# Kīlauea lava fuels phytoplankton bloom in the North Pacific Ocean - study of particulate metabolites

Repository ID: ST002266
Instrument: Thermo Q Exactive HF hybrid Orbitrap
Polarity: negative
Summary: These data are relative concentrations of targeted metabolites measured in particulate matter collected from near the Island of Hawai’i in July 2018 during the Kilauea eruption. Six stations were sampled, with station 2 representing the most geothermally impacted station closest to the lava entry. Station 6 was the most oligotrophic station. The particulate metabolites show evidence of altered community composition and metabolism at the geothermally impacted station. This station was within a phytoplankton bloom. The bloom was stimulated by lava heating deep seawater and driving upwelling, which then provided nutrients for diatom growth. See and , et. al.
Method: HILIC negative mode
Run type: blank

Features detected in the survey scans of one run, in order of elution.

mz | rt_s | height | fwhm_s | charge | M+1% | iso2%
89.9686 | 607 | 5.4e4 | 11 | - | - | -
412.8256 | 607 | 5.0e4 | 13 | - | - | -
87.9715 | 607 | 4.9e4 | 16 | - | - | -
174.0766 | 607 | 4.4e4 | 9 | - | - | -
97.9721 | 607 | 3.6e4 | 6 | - | - | -
72.9419 | 608 | 1.9e5 | 17 | - | - | -
249.0577 | 608 | 5.5e4 | 8 | - | - | -
219.0520 | 609 | 7.6e4 | 10 | - | - | -
285.0461 | 610 | 1.9e5 | 10 | - | - | -
180.8591 | 610 | 1.3e5 | 7 | - | - | -
206.8223 | 610 | 1.1e5 | 32 | - | - | -
179.8598 | 610 | 4.5e4 | 19 | - | - | -
159.9047 | 610 | 2.9e5 | 4 | - | - | -
60.9673 | 610 | 9.5e4 | 4 | - | - | -
197.8077 | 612 | 1.8e5 | 4 | - | - | -
114.9007 | 612 | 1.4e5 | 39 | - | - | -
173.8283 | 612 | 1.1e5 | 9 | - | - | -
184.0070 | 612 | 9.8e4 | 51 | - | - | -
212.9283 | 612 | 6.9e4 | 5 | - | - | -
171.8309 | 612 | 3.2e5 | 12 | - | - | -
256.2366 | 612 | 1.6e5 | 24 | - | - | -
60.9474 | 613 | 1.4e5 | 5 | - | - | -
117.0183 | 613 | 8.3e4 | 44 | - | - | -
121.0285 | 614 | 2.0e5 | 9 | - | - | -
159.0656 | 614 | 7.4e4 | 10 | - | - | -
112.9982 | 614 | 6.8e4 | 35 | - | - | -
63.9996 | 614 | 6.0e4 | 9 | - | - | -
60.9735 | 616 | 6.9e4 | 10 | - | - | -
135.0290 | 617 | 2.6e5 | 9 | - | - | -
191.0557 | 617 | 2.5e5 | 8 | - | - | -
103.9979 | 617 | 6.5e4 | 10 | - | - | -
560.8770 | 618 | 6.5e4 | 13 | - | - | -
87.0440 | 619 | 2.8e5 | 280 | - | - | -
60.9666 | 619 | 1.8e5 | 10 | - | - | -
284.2683 | 619 | 1.3e5 | 19 | - | - | -
60.9746 | 619 | 1.1e5 | 21 | - | - | -
111.0190 | 619 | 1.1e5 | 52 | - | - | -
212.8726 | 619 | 6.4e4 | 14 | - | - | -
350.8677 | 620 | 1.6e5 | 27 | - | - | -
256.0863 | 620 | 8.0e4 | 24 | - | - | -
234.9219 | 620 | 6.2e4 | 8 | - | - | -
228.0701 | 620 | 6.1e4 | 6 | - | - | -
276.1183 | 621 | 7.7e4 | 9 | - | - | -
222.9151 | 622 | 8.0e4 | 16 | - | - | -
314.8816 | 622 | 5.1e4 | 8 | - | - | -
176.8430 | 622 | 5.1e4 | 9 | - | - | -
150.9585 | 622 | 5.1e4 | 7 | - | - | -
88.0029 | 623 | 7.9e4 | 33 | - | - | -
60.9475 | 624 | 1.5e5 | 19 | - | - | -
268.0716 | 624 | 1.2e5 | 33 | - | - | -
118.9653 | 624 | 9.7e4 | 28 | - | - | -
166.0221 | 624 | 9.5e4 | 11 | - | - | -
233.1547 | 624 | 7.1e4 | 10 | - | - | -
96.9764 | 625 | 2.3e5 | 16 | - | - | -
227.7695 | 625 | 1.2e5 | 21 | - | - | -
61.0269 | 627 | 1.9e5 | 24 | - | - | -
133.0174 | 627 | 7.3e4 | 22 | - | - | -
227.2015 | 627 | 7.2e4 | 11 | - | - | -
172.9763 | 627 | 7.1e4 | 21 | - | - | -
60.9567 | 628 | 1.9e5 | 20 | - | - | -
238.8703 | 628 | 7.4e4 | 14 | - | - | -
214.9335 | 629 | 9.5e4 | 21 | - | - | -
212.9374 | 629 | 7.1e4 | 8 | - | - | -
211.9313 | 629 | 6.0e4 | 12 | - | - | -
280.9061 | 630 | 7.1e4 | 16 | - | - | -
99.9247 | 632 | 8.2e4 | 63 | - | - | -
190.9746 | 632 | 6.2e4 | 10 | - | - | -
107.0353 | 633 | 2.0e5 | 4 | - | - | -
227.7667 | 633 | 1.3e5 | 42 | - | - | -
314.8817 | 633 | 8.2e4 | 8 | - | - | -
180.9576 | 633 | 7.8e4 | 9 | - | - | -
199.1700 | 633 | 7.6e4 | 25 | - | - | -
228.0702 | 633 | 7.3e4 | 20 | - | - | -
138.0188 | 634 | 1.8e5 | 45 | - | - | -
254.8825 | 634 | 9.9e4 | 41 | - | - | -
87.0076 | 634 | 6.2e4 | 13 | - | - | -
102.0550 | 635 | 1.5e5 | 41 | - | - | -
129.0912 | 635 | 1.3e5 | 7 | - | - | -
93.0335 | 636 | 2.8e5 | 98 | - | - | -
173.0815 | 636 | 1.3e5 | 13 | - | - | -
92.0494 | 636 | 1.0e5 | 22 | - | - | -
98.0237 | 636 | 8.4e4 | 17 | - | - | -
217.0298 | 636 | 6.2e4 | 14 | - | - | -
151.0394 | 636 | 6.1e4 | 20 | - | - | -
94.9631 | 637 | 5.2e4 | 7 | - | - | -
215.0328 | 638 | 2.1e5 | 33 | - | - | -
161.0450 | 638 | 1.2e5 | 45 | - | - | -
60.9739 | 638 | 1.1e5 | 14 | - | - | -
118.0500 | 638 | 9.5e4 | 9 | - | - | -
272.8837 | 638 | 9.1e4 | 7 | - | - | -
214.0804 | 639 | 2.6e5 | 68 | - | - | -
61.0091 | 639 | 1.2e5 | 30 | - | - | -
152.0346 | 641 | 1.0e5 | 42 | - | - | -
180.9576 | 641 | 7.8e4 | 13 | - | - | -
211.2818 | 642 | 7.3e4 | 13 | - | - | -
172.9764 | 642 | 5.8e4 | 10 | - | - | -
129.0184 | 644 | 2.5e5 | 21 | - | - | -
272.9248 | 644 | 9.6e4 | 24 | - | - | -
96.9838 | 644 | 9.5e4 | 45 | - | - | -
85.0284 | 645 | 1.6e5 | 11 | - | - | -
141.0007 | 645 | 1.5e5 | 42 | - | - | -
101.0233 | 645 | 1.0e5 | 74 | - | - | -
250.1454 | 645 | 7.7e4 | 7 | - | - | -
117.9277 | 647 | 1.6e5 | 30 | - | - | -
810.1278 | 647 | 8.1e4 | 10 | - | - | -
211.9310 | 647 | 7.3e4 | 15 | - | - | -
222.9151 | 648 | 1.0e5 | 21 | - | - | -
176.9563 | 648 | 9.2e4 | 11 | - | - | -
212.9375 | 648 | 7.0e4 | 26 | - | - | -
214.9335 | 648 | 8.8e4 | 11 | - | - | -
134.9810 | 648 | 8.2e4 | 34 | - | - | -
96.9765 | 649 | 3.0e5 | 79 | - | - | -
60.9741 | 649 | 1.2e5 | 15 | - | - | -
98.0237 | 649 | 6.3e4 | 8 | - | - | -
212.8724 | 650 | 6.1e4 | 10 | - | - | -
217.0296 | 651 | 7.1e4 | 8 | - | - | -
149.9619 | 652 | 7.8e4 | 20 | - | - | -
140.0709 | 652 | 6.8e4 | 12 | - | - | -
60.8707 | 653 | 2.4e5 | 10 | - | - | -
84.0080 | 653 | 9.5e4 | 47 | - | - | -
72.9920 | 653 | 9.3e4 | 8 | - | - | -
61.0088 | 653 | 8.8e4 | 11 | - | - | -
77.9685 | 654 | 1.4e5 | 56 | - | - | -
103.9979 | 654 | 7.7e4 | 8 | - | - | -
212.8345 | 655 | 9.2e4 | 42 | - | - | -
166.0499 | 655 | 8.6e4 | 9 | - | - | -
195.9056 | 656 | 1.6e5 | 31 | - | - | -
199.1699 | 656 | 7.5e4 | 11 | - | - | -
88.0393 | 657 | 2.1e5 | 9 | - | - | -
60.9475 | 657 | 1.9e5 | 9 | - | - | -
292.8920 | 657 | 1.2e5 | 28 | - | - | -
235.9537 | 657 | 9.7e4 | 18 | - | - | -
146.0240 | 657 | 6.8e4 | 7 | - | - | -
78.9657 | 658 | 1.4e5 | 42 | - | - | -
61.0095 | 658 | 1.4e5 | 32 | - | - | -
233.9244 | 658 | 1.3e5 | 7 | - | - | -
405.0612 | 658 | 7.2e4 | 9 | - | - | -
154.0614 | 659 | 1.7e5 | 11 | - | - | -
174.9541 | 659 | 1.7e5 | 79 | - | - | -
310.9026 | 659 | 1.1e5 | 24 | - | - | -
171.1385 | 659 | 1.1e5 | 8 | - | - | -
169.0977 | 659 | 7.7e4 | 16 | - | - | -
105.9349 | 659 | 7.6e4 | 16 | - | - | -
121.0285 | 660 | 3.0e5 | 45 | - | - | -
130.0274 | 660 | 1.4e5 | 12 | - | - | -
150.9586 | 660 | 6.9e4 | 12 | - | - | -
155.9462 | 661 | 1.9e5 | 27 | - | - | -
61.0273 | 661 | 1.8e5 | 22 | - | - | -
239.1403 | 661 | 1.1e5 | 40 | - | - | -
133.0174 | 661 | 9.3e4 | 32 | - | - | -
94.9632 | 661 | 8.0e4 | 10 | - | - | -
124.0064 | 661 | 7.6e4 | 11 | - | - | -
148.1125 | 661 | 6.7e4 | 19 | - | - | -
173.9570 | 661 | 2.6e5 | 63 | - | - | -
272.8839 | 661 | 1.1e5 | 27 | - | - | -
127.0253 | 662 | 1.0e5 | 11 | - | - | -
129.0548 | 662 | 5.3e4 | 14 | - | - | -
170.9963 | 663 | 2.8e5 | 94 | - | - | -
810.1270 | 663 | 1.3e5 | 18 | - | - | -
79.9562 | 663 | 1.3e5 | 11 | - | - | -
84.0079 | 663 | 1.1e5 | 4 | - | - | -
165.0399 | 664 | 1.2e5 | 19 | - | - | -
252.8845 | 664 | 1.1e5 | 122 | - | - | -
228.9157 | 666 | 8.5e4 | 56 | - | - | -
234.9213 | 666 | 7.1e4 | 14 | - | - | -
233.9244 | 667 | 7.7e4 | 9 | - | - | -
206.1631 | 667 | 7.4e4 | 10 | - | - | -
87.0076 | 667 | 5.5e4 | 12 | - | - | -
61.0268 | 668 | 1.9e5 | 48 | - | - | -
227.7653 | 668 | 1.1e5 | 5 | - | - | -
280.9057 | 668 | 6.6e4 | 8 | - | - | -
114.9352 | 669 | 3.2e5 | 15 | - | - | -
254.8824 | 670 | 8.9e4 | 40 | - | - | -
112.9846 | 670 | 8.7e4 | 24 | - | - | -
150.9587 | 670 | 8.1e4 | 30 | - | - | -
133.9843 | 670 | 7.6e4 | 7 | - | - | -
233.1548 | 671 | 7.5e4 | 16 | - | - | -
95.9750 | 671 | 6.5e4 | 9 | - | - | -
404.5598 | 673 | 2.5e5 | 26 | - | - | -
109.0397 | 674 | 1.8e5 | 10 | - | - | -
134.9810 | 675 | 9.5e4 | 23 | - | - | -
208.9498 | 675 | 7.4e4 | 10 | - | - | -
61.1146 | 676 | 3.2e5 | 8 | - | - | -
99.9247 | 676 | 9.3e4 | 11 | - | - | -
235.9538 | 676 | 7.4e4 | 10 | - | - | -
72.9920 | 677 | 8.6e4 | 10 | - | - | -
222.9152 | 678 | 8.7e4 | 8 | - | - | -
280.9059 | 678 | 6.4e4 | 7 | - | - | -
114.9351 | 679 | 3.0e5 | 4 | - | - | -
60.9741 | 679 | 1.2e5 | 32 | - | - | -
314.8818 | 679 | 1.0e5 | 27 | - | - | -
84.0079 | 679 | 9.2e4 | 13 | - | - | -
98.0236 | 679 | 8.9e4 | 23 | - | - | -
169.0977 | 679 | 7.0e4 | 18 | - | - | -
60.9475 | 680 | 2.1e5 | 14 | - | - | -
61.0359 | 680 | 1.6e5 | 8 | - | - | -
150.9374 | 681 | 2.2e5 | 65 | - | - | -
214.9335 | 681 | 1.2e5 | 30 | - | - | -
102.0550 | 681 | 9.3e4 | 28 | - | - | -
63.9996 | 682 | 9.2e4 | 12 | - | - | -
